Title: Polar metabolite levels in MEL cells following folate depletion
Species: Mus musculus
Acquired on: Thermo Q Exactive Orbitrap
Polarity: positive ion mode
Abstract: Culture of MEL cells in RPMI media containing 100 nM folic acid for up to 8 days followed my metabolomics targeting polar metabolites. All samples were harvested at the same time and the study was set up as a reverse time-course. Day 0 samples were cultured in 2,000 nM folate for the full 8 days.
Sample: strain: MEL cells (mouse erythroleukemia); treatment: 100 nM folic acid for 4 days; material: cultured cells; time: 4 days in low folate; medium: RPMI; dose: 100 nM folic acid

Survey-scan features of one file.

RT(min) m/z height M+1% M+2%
12.10 499.003 8.5e5 11 3
12.12 444.031 1.1e6 11 3
12.16 502.002 1.4e7 9 3
12.16 484.975 1.2e7 10 3
12.16 506.944 6.1e6 23 14
12.16 547.971 2.5e6 26 15
12.16 523.971 1.8e6 19 9
12.17 341.003 4.5e6 - -
12.17 322.992 4.4e6 7 2
12.25 310.008 1.1e6 6 3
12.27 238.092 1.7e6 8 -
12.27 210.061 1.2e6 6 -
12.29 256.030 1.7e6 12 14
12.29 297.056 1.0e6 18 13
12.31 215.016 1.0e6 6 -
12.39 189.160 2.9e6 10 -
12.43 483.991 7.3e6 10 3
12.43 505.960 2.3e6 21 13
12.70 357.249 1.3e6 18 2
12.74 161.128 2.5e6 - -
12.90 161.128 5.9e6 7 1
12.94 144.102 1.1e6 7 -
12.97 306.075 2.2e6 9 4
13.11 545.965 1.5e6 28 19
13.14 523.998 6.4e6 11 3
13.14 563.977 1.0e6 22 15
13.24 455.081 1.9e6 13 3
13.34 714.642 1.1e6 - -
13.34 714.809 9.0e5 - -
13.34 714.559 8.1e5 95 -
13.36 714.726 1.4e6 - -
13.66 155.127 3.1e6 - -
13.66 147.113 2.0e6 - -
13.71 246.181 3.1e6 11 -
13.71 144.982 1.1e6 5 44
13.86 146.165 2.7e6 - -
13.98 74.096 4.1e6 - -
14.01 175.119 9.8e6 - -
14.26 127.098 2.0e6 - -
14.28 74.096 4.6e6 - -
14.28 130.097 2.8e6 - -
14.33 175.119 1.3e8 6 -
14.33 176.116 1.8e6 7 -
14.33 197.101 1.2e6 7 -
14.33 349.230 1.5e6 11 1
14.35 185.127 1.0e7 - -
14.35 127.098 1.8e6 6 -
14.40 146.165 3.7e6 - -
14.50 127.098 1.2e6 - -
14.75 74.096 4.5e6 - -
14.82 74.096 3.9e6 - -
15.07 74.096 3.8e6 - -
15.12 74.096 3.7e6 - -
15.17 74.096 3.8e6 - -
15.30 74.096 4.1e6 - -
15.37 74.096 4.1e6 - -
15.60 74.096 4.7e6 - -
15.63 152.047 8.7e5 - -
15.68 74.096 5.0e6 - -
15.78 175.119 1.0e6 - -
15.98 74.096 4.2e6 - -
16.10 74.096 4.2e6 - -
16.20 74.096 4.1e6 - -
16.78 74.096 4.3e6 - -
16.96 74.096 3.8e6 - -
17.06 158.165 8.2e5 8 -
17.09 74.096 4.1e6 - -
17.36 74.096 3.7e6 - -
17.46 74.096 3.8e6 - -
17.56 74.096 3.9e6 - -
17.77 74.096 3.8e6 - -
17.82 74.096 3.9e6 - -
18.37 74.096 3.6e6 - -
18.49 74.096 3.8e6 - -
18.52 128.953 9.3e5 - -
18.60 74.096 3.6e6 - -
18.65 168.946 8.2e5 - -
18.67 146.165 4.1e6 8 -
18.89 74.096 3.5e6 - -
18.91 128.948 1.1e6 - -
18.96 74.096 3.5e6 - -
19.01 128.957 1.8e6 - -
19.01 128.948 1.6e6 - -
19.03 341.885 1.5e6 - -
19.03 853.793 1.1e6 20 -
19.06 716.829 3.7e6 - -
19.06 358.892 2.3e6 - -
19.06 581.837 1.5e6 - -
19.06 381.877 1.0e6 - -
19.06 895.785 9.3e5 - -
19.08 208.938 4.9e6 - -
19.08 129.957 2.5e6 - -
19.08 780.802 1.4e6 15 -
19.08 665.820 1.3e6 - -
19.08 612.837 1.3e6 15 -
19.08 791.793 1.1e6 - -
19.08 698.765 1.0e6 - -
19.08 276.914 1.0e6 - -
19.10 168.946 4.8e7 - -
19.10 446.846 2.0e7 5 -
19.10 402.882 1.4e7 5 3
19.10 424.864 1.4e7 - -
19.10 296.918 1.3e7 - -
19.10 380.900 5.9e6 - -
19.10 530.828 5.8e6 - -
19.10 252.928 5.6e6 - -
19.10 592.828 5.4e6 8 -
19.10 636.792 5.1e6 7 -
19.10 358.918 2.7e6 - -
19.10 212.936 2.1e6 - -
19.10 804.757 1.9e6 - -
19.10 760.792 1.9e6 - -
19.10 674.837 1.6e6 - -
19.10 696.819 1.6e6 - -
19.10 274.935 1.6e6 - -
19.10 826.738 1.5e6 - -
19.10 764.737 1.4e6 - -
19.10 707.810 1.3e6 - -
19.10 718.802 1.3e6 - -
19.10 541.819 1.3e6 - -
19.10 864.784 1.2e6 - -
19.10 559.855 1.1e6 - -
19.10 917.767 1.0e6 - -
19.10 528.856 9.1e5 - -
19.10 319.903 8.5e5 - -
19.10 583.810 8.2e5 - -
19.11 497.856 1.0e6 - -
19.13 676.810 4.4e6 10 -
19.13 601.847 1.7e6 - -
19.13 643.837 1.7e6 - -
19.13 769.811 1.6e6 - -
19.13 844.774 1.4e6 - -
19.13 811.802 1.3e6 - -
19.13 590.856 1.1e6 - -
19.13 833.784 1.0e6 - -
19.15 128.953 2.4e8 - -
19.15 274.910 6.5e7 3 -
19.15 340.881 3.9e7 - -
19.15 318.899 2.3e7 - -
19.15 486.864 7.6e6 - -
19.15 570.846 6.7e6 9 -
19.15 526.883 6.4e6 9 5
19.15 464.882 6.2e6 8 -
19.15 508.846 6.0e6 - -
19.15 632.847 4.7e6 - -
19.15 548.865 4.2e6 7 -
19.15 658.774 4.1e6 - -
19.15 822.793 2.7e6 - -
19.15 800.811 2.1e6 11 -
19.15 906.775 2.0e6 - -
19.15 130.958 1.9e6 - -
19.15 727.820 1.8e6 15 -
19.15 539.847 1.3e6 12 -
19.15 694.847 1.1e6 - -
19.15 550.838 8.4e5 - -
19.15 687.801 8.3e5 - -
19.15 968.775 8.2e5 - -
19.17 234.917 9.1e7 2 1
19.17 552.810 1.0e7 - -
19.17 654.829 5.2e6 12 4
19.17 614.810 4.9e6 10 -
19.17 698.792 3.9e6 - -
19.17 592.802 3.4e6 - -
19.17 738.811 3.1e6 11 -
19.17 720.774 2.3e6 - -
19.17 782.774 2.0e6 13 -
19.17 685.828 1.7e6 14 -
19.17 610.864 1.4e6 - -
19.17 623.828 1.2e6 - -
19.17 742.756 1.2e6 - -
19.17 758.819 1.0e6 - -
19.17 802.783 8.3e5 - -
19.18 314.902 1.7e6 - -
19.20 380.874 2.4e7 - -
19.20 486.838 9.9e6 - -
19.20 128.949 1.4e6 - -
19.20 928.758 1.1e6 - -
19.20 634.819 1.1e6 - -
19.20 749.801 1.1e6 - -
19.20 561.828 1.0e6 - -
19.20 435.855 9.6e5 - -
19.22 884.793 1.5e6 - -
19.32 128.949 1.2e6 - -
19.34 118.086 2.1e6 - -
19.48 144.927 1.4e7 - -
19.51 160.901 9.3e5 - -
19.53 334.874 1.3e6 4 -
19.53 396.848 9.8e5 4 7
19.53 290.884 2.7e6 2 1
19.53 356.855 1.4e6 - -
19.56 250.891 5.6e6 3 7
19.58 184.920 5.0e6 1 7
19.58 74.096 3.4e6 - -
19.60 144.927 2.6e7 1 7
19.60 306.858 1.5e6 3 13
19.63 160.901 2.3e7 - -
19.63 162.899 3.4e6 - -
19.65 200.894 4.9e6 1 15
19.65 266.865 3.9e6 - -
19.65 78.956 3.1e6 - -
19.65 322.832 1.2e6 - -
19.70 282.839 4.3e6 2 20
19.70 338.806 1.1e6 1 29
19.70 382.795 9.4e5 - -
19.72 160.901 2.9e7 1 14
19.77 216.868 5.7e6 - -
19.77 260.857 1.5e6 3 22
19.77 218.866 1.4e6 - -
19.78 298.813 5.9e6 2 -
19.78 354.779 1.3e6 3 38
19.80 360.813 1.4e6 5 30
19.80 398.769 1.3e6 - -
19.80 138.919 9.7e5 - -
19.80 460.770 9.3e5 - -
19.84 94.930 1.3e7 - -
19.84 300.811 1.6e6 3 -
19.84 622.726 8.2e5 9 42
19.87 370.753 1.3e6 - -
19.89 96.928 2.2e6 - -
19.92 176.875 6.3e7 1 22
19.92 94.930 1.4e7 - -
19.92 314.787 6.7e6 3 34
19.92 276.831 5.3e6 3 29
19.92 376.787 3.9e6 4 35
19.92 338.831 2.0e6 4 30
19.92 414.743 2.0e6 3 40
19.92 234.840 1.7e6 - -
19.92 638.700 1.2e6 9 51
19.92 438.788 1.1e6 - -
19.92 476.744 1.7e6 7 45
19.94 232.841 5.9e6 - -
19.94 180.871 1.1e6 - -
19.94 576.700 8.2e5 12 52
20.26 118.086 2.6e6 - -
20.31 74.096 2.9e6 - -
20.43 74.096 3.1e6 - -
20.66 74.096 2.8e6 - -
